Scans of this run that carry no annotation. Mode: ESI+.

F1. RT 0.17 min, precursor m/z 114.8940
114.8926 386
96.0806 623
79.0541 819
74.0963 506
72.0806 999
69.0698 291

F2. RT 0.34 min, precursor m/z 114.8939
114.8924 426
96.0806 698
79.0541 888
74.0964 428
72.0806 999
72.0734 277
69.0700 353

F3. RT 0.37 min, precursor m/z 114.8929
114.8925 314
79.0565 269
79.0540 798
74.0963 707
74.0600 439
72.0806 999

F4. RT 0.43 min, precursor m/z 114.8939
96.0806 640
79.0541 650
74.0964 608
73.0743 307
72.0806 999
69.0699 359

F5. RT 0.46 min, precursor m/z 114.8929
96.0809 688
83.1111 304
79.0541 800
74.0964 589
72.0806 999
69.0698 332

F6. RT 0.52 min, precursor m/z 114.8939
96.0806 479
80.0575 370
79.0541 739
74.0963 561
72.0806 999
69.0699 331

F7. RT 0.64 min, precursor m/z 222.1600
158.0121 118
140.0016 138
134.9963 185
116.9858 528
98.9753 999

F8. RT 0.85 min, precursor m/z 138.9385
121.0395 999
93.0448 466
87.8743 53
79.9710 58

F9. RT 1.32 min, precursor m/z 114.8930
96.0808 552
79.0541 712
72.0806 999
69.0698 354

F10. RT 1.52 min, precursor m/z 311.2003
311.2048 999
296.1824 107
295.1738 121
283.1544 92
282.1465 126
281.1585 153
254.1472 46
218.0755 44
216.7924 50
143.0442 47
123.9398 44
112.8956 67
84.8893 39
69.0173 43
68.9171 45

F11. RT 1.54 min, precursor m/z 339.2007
339.2000 999
311.2053 330
296.1815 127
295.1743 137
281.1581 115
280.1549 28
267.1548 30
254.1475 27
239.0420 21
225.2876 20

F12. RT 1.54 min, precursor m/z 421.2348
421.2338 999
376.1757 137
353.1607 63
348.1820 102
335.1490 104
327.1355 38
321.1707 80
320.7081 36
307.1544 96
279.1597 158
256.1554 75
125.0533 39
114.8932 48
112.8956 290
101.9335 36
59.9659 44

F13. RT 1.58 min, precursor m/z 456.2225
456.2208 999
440.1893 102
428.2270 104
412.1963 78
402.9821 43
363.8517 52
159.8370 42
156.0498 58
134.0963 82
114.8931 104
112.8956 107
87.1224 50
58.9228 51

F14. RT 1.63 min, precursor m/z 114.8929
96.0807 561
79.0540 999
74.0963 637
72.0806 635

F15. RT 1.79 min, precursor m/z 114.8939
114.8928 372
96.0806 999
89.0410 320
79.0541 991
74.0963 848
72.0807 814
54.9302 424
52.0530 364

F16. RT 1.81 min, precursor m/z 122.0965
105.0698 999
105.0446 38
103.0542 123
95.0491 107
79.0542 142
77.0386 61

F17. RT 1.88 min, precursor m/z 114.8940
114.8925 334
107.0655 287
96.0807 743
79.0541 999
74.0962 618
72.0806 567
69.0698 503
54.9402 296

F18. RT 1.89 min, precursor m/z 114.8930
96.0807 416
87.0917 371
79.0542 999
72.0806 666
69.0698 374

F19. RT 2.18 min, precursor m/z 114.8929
96.0808 659
87.0914 899
79.0541 999
74.0964 496
72.0806 758
66.0689 324
55.9839 316

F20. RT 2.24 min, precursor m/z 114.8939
114.8928 259
96.0806 375
87.0915 668
79.0541 999
72.0806 646
70.0650 299
69.0697 314

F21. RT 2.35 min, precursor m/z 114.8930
114.8931 267
96.0805 787
79.0541 999
74.0962 381
72.0806 689
69.0698 412

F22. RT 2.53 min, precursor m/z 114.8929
114.8935 309
113.1352 254
96.0805 412
79.0540 783
72.0806 999
69.0699 402
52.9991 255

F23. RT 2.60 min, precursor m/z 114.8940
113.0755 403
97.0644 510
96.0807 999
80.0496 376
79.0540 935
72.0806 703
50.9505 349

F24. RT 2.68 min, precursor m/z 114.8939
113.0264 311
97.0645 373
96.0806 739
91.1086 275
79.0541 999
72.0807 619
72.0439 307
69.0699 333

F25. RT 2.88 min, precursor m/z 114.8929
98.0505 270
96.0806 570
93.9878 295
84.9108 270
79.0540 999
74.0961 271
72.0807 724
61.9304 285
54.9179 266
50.9106 344

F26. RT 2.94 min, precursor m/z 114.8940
96.0805 999
91.0572 351
79.0540 992
74.0963 442
72.0807 937
69.0699 352
61.8970 314
60.9918 296

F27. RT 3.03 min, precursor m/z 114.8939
97.0646 307
96.0805 584
79.0541 968
72.0807 999
69.0699 291

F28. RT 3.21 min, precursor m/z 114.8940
97.0840 302
96.0805 950
79.0541 999
72.0807 548
70.9264 282
64.8875 348
61.9990 275
60.9340 272

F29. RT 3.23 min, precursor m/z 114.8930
96.0806 601
79.0540 999
72.0807 392
69.0698 324

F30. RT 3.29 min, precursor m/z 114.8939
114.8929 307
97.0645 426
96.0805 605
96.0402 300
90.0146 258
79.0541 704
74.0965 317
72.0806 999
68.8900 338

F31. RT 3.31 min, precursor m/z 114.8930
99.0044 326
96.0806 676
94.9322 364
79.0540 999
74.0599 347
72.0806 941
69.0698 717
50.9828 315

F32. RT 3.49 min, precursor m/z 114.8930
96.0808 653
91.0568 284
79.0540 999
72.0806 948
71.0208 251
69.0698 509
54.0841 357
53.0202 264
52.9359 285
50.9359 292

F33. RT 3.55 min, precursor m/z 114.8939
96.0805 811
79.0541 999
72.0806 947
62.9796 301
59.9103 307
55.9024 278

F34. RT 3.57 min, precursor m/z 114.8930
96.0808 508
79.0540 999
74.0964 409
72.0807 595
69.0698 459

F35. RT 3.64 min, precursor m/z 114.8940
111.0068 362
97.0645 395
96.0805 801
79.0540 999
72.0807 588

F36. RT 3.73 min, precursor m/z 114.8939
97.0644 457
96.0803 679
95.0489 425
79.0540 999
72.0806 493
69.0699 399
50.9801 370

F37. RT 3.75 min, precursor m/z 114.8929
114.8929 323
109.9825 218
96.0806 539
79.0540 999
72.0806 736

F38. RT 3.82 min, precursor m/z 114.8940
96.0807 580
79.0540 999
74.0965 294
72.0807 737
69.0699 466

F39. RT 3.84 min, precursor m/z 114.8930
114.8923 413
109.0831 341
96.0806 887
84.9103 301
79.0540 999
72.0806 657
69.0696 370

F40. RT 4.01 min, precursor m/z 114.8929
97.0647 307
96.0804 591
95.0992 324
85.9321 281
79.0541 999
72.0806 624
69.0698 413
68.9817 285
54.9854 258

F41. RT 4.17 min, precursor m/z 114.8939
106.8884 286
96.0808 687
79.0540 999
74.0963 504
72.0806 863
72.0588 309
68.9929 302

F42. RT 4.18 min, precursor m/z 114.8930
114.8930 356
105.9910 375
96.0806 739
79.0540 999
72.0806 848
69.0698 601

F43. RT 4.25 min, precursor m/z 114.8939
97.0646 285
96.0807 609
94.8858 254
92.0301 275
79.0540 748
74.0962 355
72.0806 999
69.0699 342

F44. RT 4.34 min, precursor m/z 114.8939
97.0646 331
96.0808 433
79.0541 999
72.0806 605
69.0697 624

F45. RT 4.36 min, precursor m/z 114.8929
103.8893 304
96.0808 714
79.0541 999
74.0598 339
72.0807 727
70.0652 500
69.0698 585
57.0579 384
50.0720 302

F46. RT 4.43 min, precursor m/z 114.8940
96.9548 292
96.0805 696
79.0540 999
74.0962 465
72.0806 919
69.0697 511

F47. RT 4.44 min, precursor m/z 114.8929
96.0807 999
83.0985 259
79.0540 788
76.9979 267
72.0808 619
69.0698 370
50.9069 258

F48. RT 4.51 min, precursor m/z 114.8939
98.9674 295
96.0905 354
96.0807 701
79.0541 999
72.0806 692
69.0697 385

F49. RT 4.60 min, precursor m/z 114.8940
114.8928 276
96.0808 677
79.0540 999
74.0963 379
72.0806 545
68.9419 262

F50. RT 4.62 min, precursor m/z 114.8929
103.9680 300
97.0840 292
97.0644 285
96.0806 510
93.9236 334
79.0540 999
74.0601 278
72.0807 633
69.0698 518

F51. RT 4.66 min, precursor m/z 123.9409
91.9989 349
83.0602 999
82.0524 640
73.0282 299

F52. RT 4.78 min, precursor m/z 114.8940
87.9636 266
79.0540 999
72.0841 250
72.0806 613
69.0698 416

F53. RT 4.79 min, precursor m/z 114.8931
96.0806 393
79.0541 999
72.0806 604
69.0698 268

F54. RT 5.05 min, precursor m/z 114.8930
97.0648 456
96.0806 922
95.1109 316
81.0598 269
79.0540 999
74.0599 321
72.0807 624
69.0697 615
52.9140 293

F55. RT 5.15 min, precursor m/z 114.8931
96.0806 868
79.0540 999
74.0597 503
72.0807 675
69.9943 348
69.0698 554

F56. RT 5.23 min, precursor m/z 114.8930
114.8929 318
96.0806 600
79.0540 999
72.0805 462
69.0698 516
55.0660 264

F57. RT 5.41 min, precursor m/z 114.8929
96.0806 817
93.8839 289
80.0575 312
79.0541 825
72.0806 999
69.0697 330
54.9085 253

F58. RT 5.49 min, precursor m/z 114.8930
96.0807 701
86.0006 279
79.0542 999
72.0807 982
69.0698 306
52.9127 276

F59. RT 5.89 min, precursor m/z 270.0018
188.8146 52
187.9984 87
168.9485 46
155.8935 47
146.9795 50
114.8928 65
105.9956 507
104.9922 999
82.0859 60

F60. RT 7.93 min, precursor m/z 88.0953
88.0950 999
86.0792 25
74.9531 15
71.0683 38
70.0649 35
69.0104 16

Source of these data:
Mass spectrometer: Thermo Fusion
Method: positive ion mode
Material: metabolite standards
Run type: standard
Title: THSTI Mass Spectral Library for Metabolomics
